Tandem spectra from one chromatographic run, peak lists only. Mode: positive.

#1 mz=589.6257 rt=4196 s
571.6125 100
463.4942 14
151.1406 14
421.4534 13
379.4009 13
519.5674 12
393.4202 11
477.5332 11
505.5945 11
351.3890 10
193.1705 10
365.3428 10
407.4598 10
449.5012 9
323.3879 8
337.3479 8
309.2888 8
165.2163 8

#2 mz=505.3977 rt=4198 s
151.1495 100
488.5296 71
109.1366 60
486.9282 56
127.1477 41
181.2247 39
281.3023 38
449.3697 38
267.2893 34
421.6731 33
447.4733 32
417.3370 30
403.6985 28
141.1222 26
469.5705 23
497.0046 21
323.3703 21
407.4738 21

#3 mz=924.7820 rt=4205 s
467.3988 100
509.4138 68
748.7249 66
577.5872 65
593.5662 47
737.7295 42
493.4362 33
491.4019 30
765.7378 25
747.7277 23
439.4196 22
575.5650 17
766.7307 16
782.6867 15
890.8781 14
605.5838 13
653.6178 13
537.4457 11

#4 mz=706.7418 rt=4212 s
671.7543 100
706.7403 47
689.7421 33
688.8043 18
653.7271 13
671.0351 8
622.7235 4
632.7573 3
382.4065 3
184.0633 3
672.8184 3
324.3352 2
613.6796 2
549.6078 2
191.1587 1
436.4377 1
364.3797 1
660.8638 1

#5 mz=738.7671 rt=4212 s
720.7589 100
721.7150 43
673.7435 39
703.8464 37
655.8013 26
685.7457 21
675.8392 18
631.7256 18
667.7745 15
650.7460 14
719.8616 13
680.7438 12
378.2984 12
702.8725 9
193.1563 9
653.7755 8
647.8125 7
169.2143 7

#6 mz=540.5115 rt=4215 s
523.4811 100

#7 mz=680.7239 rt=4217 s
680.7252 100
324.3337 3
624.6649 2
356.3881 2
323.3303 2
662.7126 2
661.7023 1
325.3381 1

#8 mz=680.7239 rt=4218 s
663.7958 100
201.1227 85
662.8226 58
356.4395 38
624.7938 33
661.8141 26
324.3694 24
173.1147 21
323.4024 20
645.8179 12
357.4178 9
243.2628 8
145.1232 6
158.1476 5
627.7422 5
219.1392 5
617.8765 5
644.8981 5

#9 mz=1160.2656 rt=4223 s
581.6555 100
580.6820 74
582.6487 35
563.7418 1

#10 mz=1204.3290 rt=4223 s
429.1212 100
355.0513 63
430.1973 60
503.0798 52
431.1904 48
281.0513 48
505.1818 43
341.0788 40
356.1296 38
504.1827 33
357.0746 26
623.7595 19
342.0431 17
1187.4009 15
343.1064 14
1186.3198 13
282.1055 13
267.0793 13

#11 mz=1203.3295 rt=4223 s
429.0352 100
355.0651 90
430.0483 80
281.0372 69
503.0266 51
622.7701 36
623.7252 35
341.0077 34
356.0760 32
504.0567 30
341.9527 20
281.9684 17
267.1038 14
581.6695 12
1186.3175 12
580.7679 12
299.0647 11
325.0446 11

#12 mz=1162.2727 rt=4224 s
581.6414 100
582.6442 72
580.6382 41
583.6471 16
296.3306 9
324.3621 8
563.6309 8
325.3652 8
297.3340 7
564.6348 6
268.2994 5
353.3967 4
352.3932 4
562.6277 4
269.3029 3
326.3685 2
298.3373 2
354.4001 1

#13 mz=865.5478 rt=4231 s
491.4532 100
473.4650 61
339.9102 13
848.5977 10
847.8754 10
846.9999 6
361.4014 2
809.7396 2
580.7415 2
347.3692 2
808.7819 2
375.3499 1
389.4565 1
377.4600 1
277.2899 1
680.6592 1
474.1152 1
837.9383 1

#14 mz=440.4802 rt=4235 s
300.3600 100
328.3679 68
356.4068 68
338.4024 8
384.4147 6
370.4232 2
300.9880 2
282.3410 2
328.9793 2
357.0920 1
352.4097 1

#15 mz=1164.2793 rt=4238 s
582.6963 100
583.6453 70
581.7318 66
584.6437 17
580.7676 16

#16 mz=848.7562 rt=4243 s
831.8255 100
577.5408 97
576.5724 80
549.5452 67
548.5596 54
575.5786 46
550.5615 45
551.5370 44
603.5881 40
602.5825 29
574.6010 19
547.5507 17
813.7618 14
573.5863 7
830.7634 7
579.5334 6
605.5768 6
601.6052 6

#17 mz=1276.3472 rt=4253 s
355.0647 100
429.1351 98
503.0912 58
341.0409 38
281.0639 37
325.0835 13
326.9657 9
267.0186 9
415.0491 8
577.1310 7
369.1727 6
1259.3181 5
1243.1543 4
359.0208 4
1258.3234 4
355.6853 4
299.0764 4
295.0923 3

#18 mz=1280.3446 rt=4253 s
355.0093 100
431.0636 85
429.0959 75
357.0762 73
430.0704 69
356.0709 58
505.1024 53
281.0244 46
504.1287 36
503.0709 34
432.0968 29
340.9661 27
283.0029 24
358.0816 23
342.9694 23
506.1514 22
359.0002 21
1263.2021 21

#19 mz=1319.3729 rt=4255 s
1302.1628 100
716.7026 38
1301.1504 33
1306.9004 31
679.6252 30
682.7214 29
666.8048 27
768.2619 25
1186.1996 22
1283.3723 22
669.6739 22
1148.2958 21
1050.4324 21
714.8523 19
956.9788 19
960.8881 18
933.0263 18
683.7386 18

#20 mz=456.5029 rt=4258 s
301.3287 100
302.3320 94
300.3256 30
340.3862 3
283.3195 2
311.3475 2
410.4606 1
269.1728 1
363.7103 1
91.1146 1
350.3696 1
91.0022 1
195.0708 1

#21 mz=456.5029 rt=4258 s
302.3606 100

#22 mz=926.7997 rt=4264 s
909.8326 100
909.0549 29
579.5537 24
627.5518 19
626.5756 18
655.5724 12
576.5762 10
602.5402 10
577.5746 10
467.4022 9
654.5903 8
603.5711 8
629.5585 8
739.6885 7
628.5431 7
891.8399 7
495.3932 7
625.5620 6

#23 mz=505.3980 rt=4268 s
487.5282 100
337.3424 21
193.1712 19
421.5067 19
151.1536 17
379.3561 15
365.4362 15
488.4048 12
351.2297 12
137.1087 10
295.3279 10
109.1473 9
435.5063 8
393.4331 8
165.1509 8
267.2820 7
281.2886 7
277.3044 6

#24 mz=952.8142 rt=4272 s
935.8235 100
934.9169 28
653.5402 26
652.5634 25
605.5541 16
604.5641 13
603.5715 11
602.5555 11
651.5821 9
654.5597 8
655.5605 6
917.8170 6
601.5762 5
629.5725 5
934.2992 5
628.5701 5
765.6954 4
627.5776 4

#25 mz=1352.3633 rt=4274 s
429.0864 100
355.0768 85
430.1042 55
340.9978 44
503.2178 36
431.1222 33
356.0756 30
357.1165 23
504.1467 20
281.0275 20
505.1445 19
342.0029 16
324.9792 15
327.0535 11
343.1245 10
282.0614 9
577.2756 7
283.0894 6

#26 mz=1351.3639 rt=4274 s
355.0808 100
429.0688 96
430.1010 40
341.0427 39
503.1602 35
356.0836 34
281.0601 26
504.2156 24
325.0031 13
342.0085 12
327.0531 9
415.0206 7
359.0905 6
1333.6569 5
282.0614 5
577.1179 5
326.0702 4
1318.3226 4

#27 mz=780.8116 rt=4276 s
762.9540 100
745.8433 98
763.9291 91
392.3282 70
727.9077 56
715.8651 56
762.3148 51
509.4718 39
692.7358 34
389.4116 33
639.7381 31
673.9137 28
390.3716 26
697.9003 24
716.9699 21
507.4594 19
744.8105 18
655.8972 18

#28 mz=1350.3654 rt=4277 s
429.0707 100
355.0504 90
503.0745 45
341.0139 37
281.0594 20
324.9955 13
415.1049 8
327.0349 7
577.0726 7
358.9503 6
369.1275 6
295.1389 2
1317.3171 2
651.2711 2
298.9953 2
1315.9113 2
1350.3478 2
1332.3689 2

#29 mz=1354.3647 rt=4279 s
431.1107 100
429.0832 93
355.0534 79
430.1019 70
357.1501 58
356.0673 54
341.0239 50
505.1148 46
503.1703 38
504.1956 37
343.0187 30
342.0326 29
432.0990 26
281.1068 25
326.9972 23
506.1413 21
283.0444 20
433.1417 17

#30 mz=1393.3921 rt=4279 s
1375.4714 100
1335.4584 90
779.8719 73
1385.0291 72
1334.3501 69
653.6630 56
782.7172 55
1332.2217 54
716.7795 51
1205.4454 49
789.9932 49
1292.4554 49
753.7837 41
989.1135 40
1000.9412 39
754.7457 37
1133.5533 36
597.5214 35

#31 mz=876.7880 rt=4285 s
577.5751 100
576.6254 88
859.8854 67
605.6127 46
603.6236 42
604.6447 41
575.6251 28
602.6140 27
579.5546 26
578.5743 25
859.1334 7
601.6320 7
841.8510 7
549.5376 3
550.5594 3
631.6383 3
548.5603 3
551.5687 3

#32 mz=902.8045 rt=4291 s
603.5421 100
885.8237 90
602.5875 85
604.5234 41
605.5355 38
601.5850 27
867.8201 10
884.8507 10
631.5573 5
630.5712 4
576.5168 3
577.5273 3
629.6031 3
575.5588 2
578.5236 2
339.4152 1
340.4011 1
866.8535 1

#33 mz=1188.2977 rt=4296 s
608.8463 100
580.8394 97
609.6180 34
581.6628 29
594.7818 2
562.7996 1
590.7884 1

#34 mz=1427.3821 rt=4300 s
355.0246 100
429.0472 100
430.0773 71
503.0712 51
431.0522 51
356.0264 49
341.0074 48
357.0439 36
504.0833 36
505.1010 31
341.9728 24
343.0819 19
324.9638 16
432.1231 12
326.9666 12
416.0661 11
326.0388 11
506.1473 11

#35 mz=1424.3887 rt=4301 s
429.0506 100
355.0221 80
503.0265 50
341.0012 40
324.9338 20
415.0656 8
326.9487 7
369.1198 5
358.9147 5
577.2208 5
1391.0817 3
295.0493 2
651.0785 2
1390.1295 2
816.8385 2
1406.1914 2
1169.2839 1
873.1097 1

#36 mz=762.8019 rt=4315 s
745.8669 100
727.8655 40
745.0294 36
184.1191 13
744.1639 7
577.6620 6
649.7656 5
709.8525 5
297.3490 4
381.4396 4
367.3393 4
409.4218 4
395.3743 4
269.3026 4
437.3596 4
493.5982 4
325.2647 4
353.4270 3

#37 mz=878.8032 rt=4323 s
579.5283 100
578.6007 92
605.5831 39
604.5967 32
577.6492 29
861.8426 26
603.6063 9
607.5942 5
606.6041 4
550.5366 4
551.5331 3
576.6743 3
860.8568 2
633.6155 2
632.6827 2
580.3307 2
549.5396 1
843.8390 1

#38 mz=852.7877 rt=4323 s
579.5742 100
578.6621 91
552.5845 64
553.5397 63
551.6230 29
577.6841 25
835.8663 16
607.6074 10
550.5881 8
606.6577 8
580.5564 4
524.5177 4
525.5519 3
581.5630 3
549.5790 3
835.1199 2
605.6883 2
523.6030 2

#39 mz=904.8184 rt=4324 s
604.5911 100
605.5105 99
887.8289 32
603.5878 29
887.0042 4
576.5723 3
577.5414 3
633.6076 3
632.6420 3
606.2687 3
631.5926 2
578.5400 2
869.8209 2
579.5244 1
630.5288 1

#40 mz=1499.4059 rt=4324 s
355.0467 100
429.0287 72
504.1749 46
502.9798 45
340.9768 39
356.0922 38
430.0947 24
1499.4028 13
1464.5208 12
342.0739 11
1465.3798 10
325.0056 9
1489.8983 9
1481.3265 8
326.0096 8
326.9030 7
1463.0190 6
416.1880 6

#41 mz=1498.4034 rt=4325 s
429.1544 100
354.9898 76
503.0922 71
341.1059 27
1464.6880 13
415.0628 12
577.1580 12
325.0535 12
326.9692 8
1465.5933 6
1480.3870 6
1463.5642 6
651.1910 6
1193.2919 5
369.2357 5
891.0289 4
1243.1218 4
873.1068 4

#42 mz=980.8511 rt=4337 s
963.8892 100
633.6052 18
632.6308 17
657.6166 14
681.6092 14
659.6582 14
661.6366 14
631.6397 11
656.5947 10
658.6600 10
679.5870 10
660.6138 10
963.2234 8
945.8809 8
678.6047 7
655.6069 7
653.6014 7
629.5651 6

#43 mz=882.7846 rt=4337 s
184.0729 100
600.5036 27
578.5189 19
626.5175 18
599.4963 15
577.5188 10
625.5219 9
598.4916 8
604.5344 8
864.8776 8
597.4819 6
109.1003 6
603.5383 5
631.5100 5
602.5103 5
185.0772 4
517.3083 4
544.1051 3

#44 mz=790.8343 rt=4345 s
755.8168 100
773.8395 24
737.8871 12
605.5820 11
773.0334 7
716.8163 2
697.8041 2

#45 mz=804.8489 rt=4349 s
184.0729 100
786.8433 9
267.2675 6
109.1008 5
538.5924 3
124.9993 3
123.1168 3
97.1006 3
95.0848 3
437.1454 3
505.5233 2
111.1160 2
793.9990 2
163.1465 2
436.1401 2
117.8885 2
700.6858 2
486.6745 1

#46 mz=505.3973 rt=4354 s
487.5303 100
488.3891 29
151.1837 23
193.1749 14
283.0496 11
282.0878 11
123.1452 10
393.4176 10
417.1915 10
389.2762 9
165.1760 9
281.1638 8
307.3702 8
499.1802 7
284.2617 6
473.7493 6
449.5322 5
469.3983 5

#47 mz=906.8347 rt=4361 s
606.6556 100
607.5756 96
605.6542 67
578.5713 42
889.8588 39
579.5637 38
604.6289 36
633.6236 27
632.6497 22
577.5737 14
603.6398 10
631.6516 6
888.8078 6
550.5482 3
661.6320 3
635.6343 3
660.6320 2
634.6155 2

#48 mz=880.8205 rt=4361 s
579.6713 100
607.6376 79
580.6427 78
578.7249 75
581.5932 73
606.7096 67
577.7270 22
863.9429 21
605.7093 18
552.6146 17
553.6271 14
551.6069 6
863.1678 4
635.7798 3
634.7236 2
524.5934 1
525.6743 1
608.6716 1

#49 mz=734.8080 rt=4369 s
717.8480 100
717.1470 25
370.3872 9
536.6696 9
184.0513 7
716.2488 6
356.4105 3
197.1428 2
153.1005 2
195.2307 2
183.1043 2
211.2514 1
155.1147 1
225.2610 1
139.1086 1
167.1947 1
141.0102 1
650.7934 1

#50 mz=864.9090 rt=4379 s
591.5724 100
565.5472 95
577.5674 79
563.4715 58
846.9429 56
579.5683 35
551.4193 33
847.8303 30
799.9623 24
829.8900 20
593.6137 16
605.5760 14
812.0513 11
776.8165 11
564.9288 10
537.5596 10
590.7487 9
781.8116 9

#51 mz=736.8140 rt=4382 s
719.8580 100
719.1589 33
356.4200 13
680.7611 8
371.3883 6
717.7468 4
370.3752 3
582.6636 2
701.6287 2
155.1557 1
141.1711 1
181.1505 1
662.8385 1

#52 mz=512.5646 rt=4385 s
358.3941 100
357.3909 94
356.3883 20
339.3795 1
340.3834 1

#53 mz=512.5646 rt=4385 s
358.3770 100
357.4353 93

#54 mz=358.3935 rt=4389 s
339.4286 100
340.4485 98
341.1085 2

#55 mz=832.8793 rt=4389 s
184.0730 100
124.9996 3
758.8478 3
109.1010 1
814.8629 1

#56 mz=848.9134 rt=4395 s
831.8797 100
848.9019 99
813.9091 71
549.5140 51
577.5120 39
830.9162 38
575.4891 31
795.9473 22
603.6145 12
551.5122 11
773.9354 7
772.9475 5
813.1140 5
579.5660 4
580.6698 4
576.4626 4
523.4960 3
792.8993 3

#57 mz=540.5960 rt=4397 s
301.3285 100
302.3318 56
300.3252 39
340.3837 4
339.3813 4
329.3586 4
330.3631 3
328.3594 1

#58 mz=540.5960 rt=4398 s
301.3738 100
302.3380 59
329.4051 2

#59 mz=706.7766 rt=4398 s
356.3879 100
184.0730 41
706.7828 36
352.3932 34
338.3766 24
688.7673 10
95.0851 4
97.1005 4
328.3565 4
323.3297 3
354.3684 2
324.3616 2
381.9102 2
123.1170 2
259.1211 2
326.3425 2
487.2798 2
336.3584 2

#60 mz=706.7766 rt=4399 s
689.8025 100
356.3976 63
688.8167 38
338.3748 14
184.0493 11
328.3510 8
660.8041 7
552.6398 7
351.3994 5
384.3887 5
674.9507 5
646.7645 4
671.7113 3
323.3794 3
370.4453 2
379.4692 2
381.7111 2
582.7501 2

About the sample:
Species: Homo sapiens
Mass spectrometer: LTQ Orbitrap Velos
Preparation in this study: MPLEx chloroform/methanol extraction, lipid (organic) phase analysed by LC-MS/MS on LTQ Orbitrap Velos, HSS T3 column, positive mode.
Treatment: icMERS-CoV infection
Method: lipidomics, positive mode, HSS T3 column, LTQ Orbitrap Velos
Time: 24 h
Material: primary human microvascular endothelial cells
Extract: MPLEx chloroform phase (lipids)
Study: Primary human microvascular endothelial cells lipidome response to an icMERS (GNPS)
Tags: omics, lipidomics, MERS-CoV
